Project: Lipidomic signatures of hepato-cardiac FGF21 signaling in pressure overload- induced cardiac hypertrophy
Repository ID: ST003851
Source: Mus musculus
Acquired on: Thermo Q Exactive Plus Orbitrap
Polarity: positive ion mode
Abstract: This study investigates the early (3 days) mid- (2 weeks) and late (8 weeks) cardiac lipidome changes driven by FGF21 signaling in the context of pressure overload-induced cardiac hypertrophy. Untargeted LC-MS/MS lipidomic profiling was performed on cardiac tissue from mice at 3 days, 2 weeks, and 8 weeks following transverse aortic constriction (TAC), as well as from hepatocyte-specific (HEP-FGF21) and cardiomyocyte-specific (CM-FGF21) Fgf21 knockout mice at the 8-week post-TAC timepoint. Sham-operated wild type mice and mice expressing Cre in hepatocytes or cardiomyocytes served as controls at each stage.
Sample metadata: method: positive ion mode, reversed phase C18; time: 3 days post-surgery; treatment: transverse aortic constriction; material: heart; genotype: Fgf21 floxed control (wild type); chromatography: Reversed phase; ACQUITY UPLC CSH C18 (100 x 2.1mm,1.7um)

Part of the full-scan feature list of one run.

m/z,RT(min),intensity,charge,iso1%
805.576,6.36,9.0e5,-,-
716.558,6.36,6.0e5,-,-
805.826,6.36,5.7e5,-,-
226.119,6.36,3.8e5,-,-
756.554,6.41,1.2e6,-,-
802.574,6.41,4.6e5,-,-
566.287,6.41,2.3e5,-,-
718.537,6.44,4.9e5,-,-
637.980,6.44,3.3e5,-,-
199.180,6.44,2.3e5,-,-
829.553,6.45,1.9e6,-,-
169.169,6.45,8.5e5,-,-
817.591,6.45,5.9e5,-,-
195.138,6.45,1.3e5,-,-
719.521,6.46,3.6e5,-,-
780.554,6.49,6.2e5,1,64
765.562,6.49,2.3e5,-,-
372.222,6.49,1.0e5,-,-
211.132,6.49,1.0e5,-,-
790.538,6.50,7.3e5,1,57
577.518,6.50,5.2e5,1,43
849.572,6.50,2.3e5,-,-
788.525,6.50,2.2e5,-,-
722.511,6.50,2.2e5,-,-
818.564,6.50,2.0e5,-,-
842.604,6.50,1.8e5,-,-
204.975,6.50,1.5e5,-,-
438.378,6.50,1.3e5,-,-
158.096,6.50,7.5e4,-,-
169.170,6.51,1.1e6,-,-
828.530,6.51,3.2e5,1,73
204.852,6.51,2.6e5,-,-
204.977,6.51,2.5e5,-,-
758.558,6.51,2.1e5,-,-
205.105,6.51,1.4e5,-,-
204.855,6.53,4.6e5,-,-
814.535,6.53,4.3e5,1,60
741.527,6.53,2.9e5,-,-
208.270,6.53,2.6e5,-,-
150.127,6.53,2.3e5,-,-
204.983,6.53,2.2e5,-,-
204.980,6.53,1.6e5,-,-
208.268,6.53,1.4e5,-,-
205.103,6.53,1.2e5,-,-
167.118,6.53,1.0e5,-,-
854.563,6.55,2.1e6,1,51
752.520,6.55,4.5e5,-,-
870.540,6.55,1.8e5,-,-
184.180,6.55,1.5e5,-,-
735.571,6.55,1.5e5,-,-
389.396,6.55,1.2e5,-,-
348.237,6.55,9.0e4,-,-
171.149,6.57,6.2e5,-,-
344.227,6.57,1.6e5,-,-
743.582,6.57,1.2e5,-,-
542.566,6.57,6.7e4,-,-
334.337,6.58,2.5e5,-,-
368.424,6.58,2.1e5,-,-
877.624,6.58,1.6e5,-,-
178.159,6.58,1.6e5,-,-
419.315,6.58,1.3e5,-,-
152.107,6.58,1.3e5,-,-
374.341,6.58,9.0e4,-,-
890.638,6.60,9.5e5,1,63
652.537,6.60,7.7e5,1,23
212.212,6.60,1.8e5,-,-
195.122,6.60,1.7e5,-,-
753.528,6.60,1.6e5,-,-
672.497,6.60,1.4e5,1,45
399.250,6.60,1.1e5,-,-
270.315,6.60,1.1e5,-,-
895.616,6.60,1.0e5,-,-
162.127,6.60,8.2e4,-,-
792.590,6.61,1.0e6,1,69
171.185,6.61,9.5e5,1,16
439.996,6.61,6.5e5,3,72
816.554,6.61,2.2e5,1,67
775.543,6.61,2.2e5,-,-
589.518,6.61,1.8e5,-,-
894.548,6.61,1.7e5,-,-
162.076,6.61,1.6e5,-,-
153.138,6.61,1.6e5,-,-
747.542,6.61,1.4e5,-,-
751.571,6.61,1.3e5,-,-
283.174,6.61,1.3e5,-,-
169.086,6.61,1.1e5,-,-
432.280,6.61,1.1e5,-,-
374.253,6.61,9.4e4,-,-
714.508,6.61,7.9e4,-,-
167.154,6.63,1.6e6,-,-
659.491,6.63,9.6e5,2,79
858.522,6.63,6.6e5,1,52
923.649,6.63,4.5e5,1,51
186.058,6.63,3.9e5,-,-
937.664,6.63,1.9e5,-,-
1317.975,6.63,1.9e5,1,84
184.181,6.63,1.8e5,-,-
302.304,6.63,9.3e4,-,-
300.144,6.63,8.2e4,-,-
180.102,6.63,7.8e4,-,-
388.268,6.63,7.3e4,-,-
651.534,6.65,1.3e6,-,-
865.625,6.65,6.4e5,-,-
862.557,6.65,2.7e5,-,-
536.165,6.65,2.6e5,1,30
338.341,6.65,2.1e5,-,-
661.528,6.65,1.8e5,-,-
240.243,6.65,1.6e5,-,-
776.523,6.65,1.3e5,-,-
300.201,6.65,1.3e5,-,-
242.284,6.65,1.2e5,-,-
526.431,6.65,9.1e4,-,-
302.195,6.65,8.8e4,-,-
804.591,6.67,7.0e5,-,-
911.575,6.67,5.9e5,1,69
170.173,6.67,1.5e5,-,-
758.567,6.67,1.4e5,-,-
482.404,6.67,1.3e5,-,-
486.355,6.67,1.0e5,-,-
362.216,6.67,8.6e4,-,-
230.247,6.67,8.5e4,-,-
474.284,6.67,6.9e4,-,-
229.227,6.67,6.8e4,-,-
516.331,6.67,6.8e4,-,-
224.128,6.69,1.7e6,1,17
790.606,6.69,4.7e5,1,58
850.605,6.69,4.2e5,-,-
1464.097,6.69,3.3e5,1,93
754.535,6.69,3.2e5,-,-
774.579,6.69,1.8e5,-,-
791.710,6.69,1.6e5,-,-
706.584,6.69,1.4e5,-,-
440.357,6.69,1.3e5,-,-
396.331,6.69,1.2e5,-,-
360.237,6.69,1.0e5,-,-
238.227,6.69,9.5e4,-,-
318.190,6.69,8.7e4,-,-
752.559,6.71,6.8e5,-,-
795.574,6.71,6.5e5,-,-
818.604,6.71,6.5e5,1,58
830.550,6.71,5.9e5,1,68
884.614,6.71,5.2e5,1,60
909.545,6.71,4.0e5,-,-
361.273,6.71,2.9e5,-,-
863.561,6.71,2.3e5,-,-
740.558,6.71,2.3e5,-,-
161.107,6.71,1.8e5,-,-
716.562,6.71,1.6e5,1,45
570.457,6.71,1.0e5,-,-
512.415,6.71,9.8e4,-,-
158.165,6.71,8.3e4,-,-
932.621,6.74,8.6e5,-,-
341.304,6.74,8.2e5,1,21
645.544,6.74,4.6e5,1,52
974.667,6.74,3.8e5,-,-
946.637,6.74,3.7e5,-,-
583.323,6.74,3.6e5,-,-
988.683,6.74,3.3e5,1,75
814.573,6.74,2.9e5,-,-
604.537,6.74,2.1e5,-,-
228.195,6.74,1.2e5,-,-
840.620,6.78,1.3e6,1,58
1496.065,6.78,7.4e5,1,95
798.539,6.78,6.6e5,1,44
786.502,6.78,5.7e5,1,72
840.572,6.78,4.1e5,-,-
778.538,6.78,3.6e5,-,-
872.680,6.78,3.6e5,-,-
826.604,6.78,3.4e5,-,-
899.647,6.78,3.2e5,-,-
168.157,6.78,3.1e5,-,-
783.286,6.81,4.6e5,-,-
851.607,6.81,3.6e5,-,-
623.457,6.81,3.2e5,-,-
797.587,6.81,2.4e5,-,-
191.254,6.81,2.1e5,-,-
765.218,6.81,2.0e5,-,-
653.550,6.83,2.0e6,1,40
851.625,6.83,1.9e6,1,52
865.642,6.83,1.6e6,-,-
930.604,6.83,1.3e6,1,73
193.366,6.83,1.1e6,-,-
195.767,6.83,8.3e5,-,-
193.364,6.83,6.6e5,-,-
193.489,6.83,5.9e5,-,-
913.578,6.83,5.6e5,1,53
195.764,6.83,5.5e5,-,-
193.494,6.83,4.7e5,-,-
879.657,6.83,3.6e5,-,-
193.491,6.83,3.6e5,-,-
193.487,6.83,2.8e5,-,-
193.613,6.83,2.2e5,-,-
514.534,6.83,1.8e5,-,-
458.471,6.83,1.5e5,-,-
804.551,6.86,1.0e6,1,49
623.468,6.86,7.9e5,-,-
624.475,6.86,5.4e5,-,-
1498.070,6.86,2.1e5,-,-
866.623,6.88,1.0e6,1,57
362.368,6.88,1.6e5,-,-
